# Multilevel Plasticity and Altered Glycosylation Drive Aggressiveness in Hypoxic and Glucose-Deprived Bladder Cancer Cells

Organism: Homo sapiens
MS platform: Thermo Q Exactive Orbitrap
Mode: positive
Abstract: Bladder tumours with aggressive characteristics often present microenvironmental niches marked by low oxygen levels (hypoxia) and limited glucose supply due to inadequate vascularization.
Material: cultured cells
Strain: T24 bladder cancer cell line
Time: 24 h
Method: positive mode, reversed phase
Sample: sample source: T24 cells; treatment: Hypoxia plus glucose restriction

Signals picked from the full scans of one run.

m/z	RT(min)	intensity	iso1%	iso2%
478.293	7.11	3.0e5	-	-
94.547	7.11	1.6e5	-	-
258.623	7.11	1.1e5	-	-
498.460	7.13	5.3e4	-	-
564.239	7.15	3.0e5	-	-
274.635	7.15	2.5e5	37	-
580.212	7.15	1.7e5	-	-
332.586	7.15	1.2e5	-	-
98.516	7.15	1.0e5	-	-
281.604	7.15	9.4e4	-	-
548.276	7.15	8.4e4	-	-
278.111	7.17	3.4e5	-	-
262.635	7.17	3.3e5	-	-
290.111	7.17	2.7e5	-	-
279.647	7.17	2.5e5	-	-
556.212	7.17	1.9e5	-	-
497.197	7.17	1.5e5	-	-
324.599	7.17	1.3e5	-	-
361.273	7.17	1.1e5	-	-
116.053	7.17	8.0e4	-	-
392.289	7.17	6.7e4	-	-
123.055	7.17	6.6e4	-	-
124.076	7.17	6.4e4	-	-
337.104	7.19	2.8e5	-	-
315.122	7.19	2.6e5	-	-
332.149	7.19	1.8e5	-	-
286.238	7.19	1.6e5	-	-
135.980	7.19	1.4e5	-	-
524.276	7.19	1.4e5	-	-
136.005	7.19	8.6e4	-	-
353.079	7.19	6.3e4	-	-
514.483	7.19	5.6e4	-	-
566.321	7.22	2.0e5	-	-
284.159	7.22	1.8e5	-	-
311.135	7.22	1.5e5	-	-
345.623	7.22	1.1e5	-	-
341.111	7.22	8.8e4	-	-
652.291	7.22	7.5e4	-	-
283.658	7.24	2.8e5	-	-
341.609	7.24	1.8e5	-	-
628.291	7.24	1.8e5	-	-
333.623	7.24	1.7e5	-	-
221.190	7.24	7.4e4	-	-
121.051	7.26	4.5e4	-	-
407.756	7.28	8.4e4	-	-
280.993	7.30	1.5e5	-	-
123.049	7.30	6.5e4	-	-
183.985	7.30	5.6e4	-	-
201.164	7.32	3.4e5	-	-
259.167	7.32	3.0e5	-	-
208.039	7.32	2.2e5	-	-
136.031	7.32	2.1e5	-	-
82.023	7.32	1.9e5	-	-
254.211	7.32	1.1e5	-	-
273.647	7.32	1.0e5	-	-
159.117	7.32	7.3e4	-	-
195.020	7.32	7.3e4	-	-
125.994	7.32	7.0e4	-	-
295.968	7.32	6.5e4	-	-
145.101	7.32	6.5e4	-	-
313.961	7.32	6.4e4	-	-
126.024	7.32	5.9e4	-	-
174.953	7.32	5.7e4	-	-
148.977	7.32	5.3e4	-	-
167.070	7.32	5.2e4	-	-
103.095	7.32	4.8e4	-	-
112.018	7.35	1.9e5	-	-
508.340	7.35	1.5e5	-	-
342.337	7.35	1.4e5	-	-
178.159	7.35	9.6e4	-	-
113.971	7.35	8.7e4	-	-
176.135	7.35	5.5e4	-	-
114.124	7.35	5.4e4	-	-
114.096	7.35	5.4e4	-	-
354.285	7.37	1.7e5	-	-
295.152	7.37	1.1e5	-	-
114.085	7.37	9.3e4	-	-
250.129	7.37	9.2e4	-	-
125.978	7.37	7.8e4	-	-
114.098	7.37	7.4e4	-	-
149.013	7.37	7.3e4	-	-
83.039	7.37	5.6e4	-	-
216.175	7.37	5.2e4	-	-
192.062	7.37	5.1e4	-	-
149.030	7.37	5.1e4	-	-
149.072	7.37	4.6e4	-	-
309.126	7.39	3.1e5	-	-
136.013	7.39	2.8e5	-	-
273.169	7.39	2.8e5	-	-
337.075	7.39	2.8e5	-	-
197.537	7.39	2.8e5	-	-
293.154	7.39	2.6e5	-	-
332.119	7.39	2.3e5	-	-
308.129	7.39	1.3e5	-	-
290.196	7.39	1.3e5	-	-
225.029	7.39	1.0e5	-	-
171.102	7.39	5.9e4	-	-
129.127	7.39	5.4e4	-	-
136.012	7.41	2.3e5	-	-
136.029	7.41	1.9e5	-	-
136.064	7.41	1.6e5	-	-
224.063	7.41	1.2e5	-	-
139.075	7.41	6.3e4	-	-
140.996	7.41	5.6e4	-	-
149.034	7.41	5.6e4	-	-
179.143	7.41	5.1e4	-	-
275.643	7.43	1.7e5	-	-
371.766	7.43	8.1e4	-	-
188.958	7.43	6.9e4	-	-
190.957	7.43	6.8e4	-	-
165.051	7.43	5.9e4	-	-
291.119	7.45	3.1e5	-	-
566.255	7.45	2.6e5	-	-
582.227	7.45	1.2e5	-	-
325.607	7.45	1.1e5	-	-
466.329	7.45	1.0e5	-	-
550.292	7.45	8.2e4	-	-
84.012	7.45	6.2e4	-	-
175.112	7.45	4.8e4	-	-
253.180	7.48	2.7e5	-	-
277.237	7.50	3.2e5	-	-
294.264	7.50	2.1e5	-	-
312.143	7.50	2.0e5	-	-
296.666	7.50	1.8e5	-	-
314.342	7.50	1.1e5	-	-
452.373	7.50	9.0e4	-	-
149.017	7.50	4.7e4	-	-
267.137	7.52	1.2e5	-	-
167.143	7.52	5.6e4	-	-
111.522	7.52	5.4e4	-	-
116.053	7.52	4.4e4	-	-
154.997	7.54	1.1e5	-	-
368.352	7.56	1.7e5	-	-
219.195	7.56	9.2e4	-	-
184.073	7.56	6.7e4	-	-
80.025	7.56	6.3e4	-	-
195.174	7.56	6.0e4	-	-
189.110	7.56	5.6e4	-	-
123.055	7.56	5.5e4	-	-
192.062	7.56	5.1e4	-	-
272.934	7.56	4.9e4	-	-
154.123	7.56	4.9e4	-	-
504.308	7.58	2.4e5	-	-
296.146	7.58	1.9e5	39	-
280.171	7.58	1.3e5	-	-
580.292	7.58	1.2e5	-	-
295.648	7.58	1.1e5	-	-
271.631	7.58	8.7e4	-	-
518.321	7.58	7.5e4	-	-
143.011	7.58	5.5e4	-	-
385.902	7.58	5.4e4	-	-
371.264	7.61	1.9e5	-	-
256.227	7.61	1.6e5	-	-
179.118	7.61	9.4e4	-	-
271.115	7.61	6.9e4	-	-
102.007	7.61	5.8e4	-	-
114.059	7.61	4.9e4	-	-
91.055	7.61	4.6e4	-	-
440.373	7.63	2.7e5	31	-
392.279	7.63	4.9e4	-	-
538.163	7.63	4.5e4	-	-
546.355	7.65	3.2e5	33	-
292.655	7.65	2.0e5	-	-
99.014	7.65	1.0e5	-	-
408.323	7.65	8.5e4	-	-
356.352	7.65	7.4e4	-	-
211.169	7.65	6.9e4	-	-
83.015	7.65	5.4e4	-	-
128.144	7.65	5.1e4	-	-
136.065	7.67	1.2e5	-	-
223.169	7.67	5.0e4	-	-
269.211	7.67	4.9e4	-	-
125.991	7.67	4.3e4	-	-
385.754	7.69	2.4e5	53	-
263.200	7.69	1.2e5	-	-
136.039	7.69	1.0e5	-	-
255.195	7.69	7.3e4	-	-
129.127	7.69	5.1e4	-	-
114.096	7.69	4.6e4	-	-
447.347	7.72	7.0e4	-	-
138.091	7.72	6.1e4	-	-
399.770	7.74	2.3e5	-	-
184.986	7.74	1.9e5	-	-
136.016	7.74	1.7e5	-	-
186.222	7.74	5.0e4	-	-
377.765	7.74	4.2e4	-	-
454.293	7.76	2.2e5	-	-
136.005	7.76	9.8e4	-	-
498.460	7.76	5.8e4	-	-
207.159	7.76	4.7e4	-	-
313.961	7.78	5.8e4	-	-
185.115	7.78	4.8e4	-	-
193.143	7.78	4.1e4	-	-
372.746	7.80	6.3e4	-	-
533.454	7.80	5.7e4	-	-
84.012	7.80	5.7e4	-	-
288.160	7.83	3.1e5	-	-
296.146	7.83	1.4e5	-	-
177.091	7.83	5.9e4	-	-
580.292	7.85	1.2e5	-	-
391.778	7.85	1.1e5	-	-
518.321	7.85	8.7e4	-	-
117.091	7.87	6.1e4	-	-
280.145	7.89	2.9e5	-	-
518.255	7.89	2.7e5	-	-
267.119	7.89	2.1e5	-	-
267.617	7.89	1.7e5	-	-
339.289	7.89	1.7e5	-	-
98.985	7.89	1.0e5	-	-
399.264	7.89	9.7e4	-	-
211.109	7.89	9.2e4	-	-
272.156	7.89	7.5e4	-	-
103.095	7.89	4.9e4	-	-
190.126	7.89	4.4e4	-	-
99.045	7.89	4.4e4	-	-
675.542	7.91	6.0e4	-	-
392.289	7.91	5.5e4	-	-
110.522	7.94	1.4e5	-	-
309.206	7.94	1.1e5	-	-
514.483	7.94	8.7e4	-	-
105.111	7.94	5.6e4	-	-
288.641	7.96	3.2e5	-	-
544.337	7.96	2.9e5	-	-
606.307	7.96	2.6e5	35	-
272.666	7.96	2.4e5	-	-
301.168	7.96	2.3e5	-	-
322.631	7.96	2.2e5	-	-
541.329	7.96	1.6e5	-	-
273.167	7.96	1.5e5	-	-
184.073	7.96	1.0e5	-	-
330.617	7.96	9.1e4	-	-
177.102	7.96	4.8e4	-	-
116.053	7.98	6.3e4	-	-
378.264	7.98	5.5e4	-	-
79.019	7.98	5.2e4	-	-
176.135	7.98	5.2e4	-	-
153.055	7.98	4.5e4	-	-
165.051	8.00	4.6e4	-	-
156.991	8.02	2.5e5	-	-
91.028	8.02	2.0e5	-	-
412.777	8.02	8.1e4	-	-
371.738	8.02	7.3e4	-	-
109.011	8.02	6.7e4	-	-
434.339	8.04	1.8e5	-	-
238.943	8.04	8.9e4	-	-
183.138	8.04	5.4e4	-	-
114.096	8.04	4.5e4	-	-
102.038	8.04	4.5e4	-	-
118.047	8.04	4.2e4	-	-
313.961	8.07	6.1e4	-	-
186.222	8.07	5.9e4	-	-
189.110	8.07	5.5e4	-	-
123.055	8.07	5.3e4	-	-
102.062	8.07	5.1e4	-	-
83.015	8.07	4.2e4	-	-
284.639	8.09	3.2e5	-	-
287.198	8.09	2.2e5	-	-
247.206	8.09	1.0e5	-	-
229.195	8.09	7.5e4	-	-
271.227	8.09	7.0e4	-	-
159.117	8.09	7.0e4	-	-
447.347	8.09	4.4e4	-	-
400.271	8.11	1.1e5	-	-
312.362	8.11	6.1e4	-	-
299.221	8.11	5.9e4	-	-
253.216	8.11	5.5e4	-	-
249.185	8.13	2.4e5	-	-
195.174	8.13	5.9e4	-	-
147.092	8.13	5.8e4	-	-
305.663	8.16	2.4e5	-	-
235.169	8.16	1.6e5	-	-
154.123	8.16	5.8e4	-	-
149.029	8.16	4.5e4	-	-
322.631	8.18	7.5e4	-	-
524.362	8.18	6.4e4	-	-
211.133	8.18	5.5e4	-	-
265.122	8.18	3.8e4	-	-
241.216	8.20	7.4e4	-	-
288.142	8.20	7.2e4	-	-
115.958	8.20	6.3e4	-	-
105.034	8.20	6.3e4	-	-
384.746	8.20	5.4e4	-	-
103.032	8.20	5.3e4	-	-
89.060	8.22	8.8e4	-	-
260.657	8.22	7.2e4	-	-
413.266	8.22	6.3e4	-	-
102.007	8.22	4.5e4	-	-
354.285	8.22	4.2e4	-	-
151.097	8.24	3.1e5	-	-
267.157	8.24	2.2e5	-	-
171.102	8.24	1.8e5	-	-
335.279	8.24	1.7e5	-	-
115.039	8.24	1.6e5	-	-
107.071	8.24	1.6e5	-	-
398.762	8.24	1.2e5	-	-
329.209	8.24	4.9e4	-	-
538.163	8.24	4.6e4	-	-
269.209	8.27	2.9e5	-	-
313.235	8.27	1.6e5	-	-
264.253	8.27	1.5e5	-	-
493.460	8.27	4.3e4	-	-
442.389	8.29	2.6e5	36	-
136.016	8.29	1.3e5	-	-
273.955	8.29	5.1e4	-	-
257.977	8.29	3.9e4	-	-
560.518	8.29	3.8e4	-	-
480.345	8.31	2.8e5	-	-
169.046	8.31	1.8e5	-	-
199.999	8.31	7.5e4	-	-
114.059	8.31	4.8e4	-	-
223.988	8.31	4.5e4	-	-
178.159	8.31	4.4e4	-	-
206.190	8.33	1.3e5	-	-
185.115	8.33	6.6e4	-	-
148.112	8.33	5.8e4	-	-
175.081	8.33	4.7e4	-	-
199.130	8.33	4.6e4	-	-
206.118	8.33	4.6e4	-	-
176.135	8.33	4.4e4	-	-
152.947	8.33	4.3e4	-	-
173.079	8.36	3.2e5	-	-
533.454	8.36	4.2e4	-	-
207.159	8.36	3.6e4	-	-
306.243	8.38	9.4e4	-	-
235.205	8.38	3.9e4	-	-
136.038	8.40	9.5e4	-	-
349.162	8.40	8.1e4	-	-
136.005	8.40	7.9e4	-	-
225.109	8.40	6.6e4	-	-
502.441	8.40	4.2e4	-	-
365.136	8.42	3.1e5	19	-
343.154	8.42	2.3e5	24	-
317.209	8.44	1.2e5	-	-
356.279	8.44	8.2e4	-	-
214.126	8.44	4.2e4	-	-
421.232	8.47	2.7e5	-	-
219.607	8.47	2.1e5	-	-
277.180	8.47	2.0e5	-	-
312.253	8.47	1.5e5	-	-
199.094	8.47	1.3e5	-	-
405.259	8.47	1.0e5	-	-
105.034	8.47	1.0e5	-	-
360.180	8.47	9.5e4	-	-
286.238	8.49	1.2e5	-	-
135.980	8.51	1.3e5	-	-
508.376	8.56	1.1e5	-	-
261.242	8.56	5.0e4	-	-
200.201	8.56	4.4e4	-	-
206.100	8.56	3.8e4	-	-
215.125	8.58	1.2e5	-	-
188.143	8.58	6.5e4	-	-
560.518	8.58	4.9e4	-	-
202.014	8.58	4.8e4	-	-
177.102	8.58	4.4e4	-	-
611.184	8.58	4.3e4	-	-
174.136	8.58	4.1e4	-	-
176.135	8.58	4.1e4	-	-
239.070	8.60	2.6e5	-	-
358.201	8.60	2.2e5	-	-
397.096	8.60	2.0e5	-	-
132.081	8.60	1.9e5	-	-
412.248	8.60	1.8e5	-	-
240.180	8.60	7.6e4	-	-
538.163	8.60	4.6e4	-	-
199.131	8.60	4.3e4	-	-
259.190	8.62	1.8e5	-	-
195.174	8.62	6.6e4	-	-
184.073	8.62	5.8e4	-	-
136.005	8.62	5.6e4	-	-
165.127	8.62	5.1e4	-	-
471.476	8.62	4.6e4	-	-
180.138	8.62	4.1e4	-	-
369.225	8.64	1.3e5	-	-
506.360	8.64	5.5e4	-	-
211.169	8.67	4.9e4	-	-
720.552	8.67	4.4e4	-	-
251.200	8.69	1.3e5	-	-
207.159	8.69	4.4e4	-	-
291.230	8.71	1.1e5	-	-
447.347	8.71	5.0e4	-	-
509.491	8.71	4.4e4	-	-
228.232	8.73	9.5e4	-	-
834.598	8.73	5.3e4	-	-
155.529	8.76	1.8e5	-	-
144.021	8.76	1.2e5	-	-
136.017	8.76	1.1e5	-	-
284.166	8.76	1.1e5	-	-
216.175	8.76	7.6e4	-	-
718.536	8.76	5.9e4	-	-
246.007	8.78	2.9e5	-	-
343.096	8.78	2.8e5	-	-
378.087	8.78	2.7e5	-	-
305.620	8.78	2.7e5	-	-
147.540	8.78	2.7e5	-	-
342.167	8.78	2.5e5	-	-
347.134	8.78	2.4e5	-	-
444.696	8.78	2.1e5	-	-
287.034	8.78	1.6e5	-	-
421.128	8.78	1.5e5	-	-
172.052	8.78	1.1e5	-	-
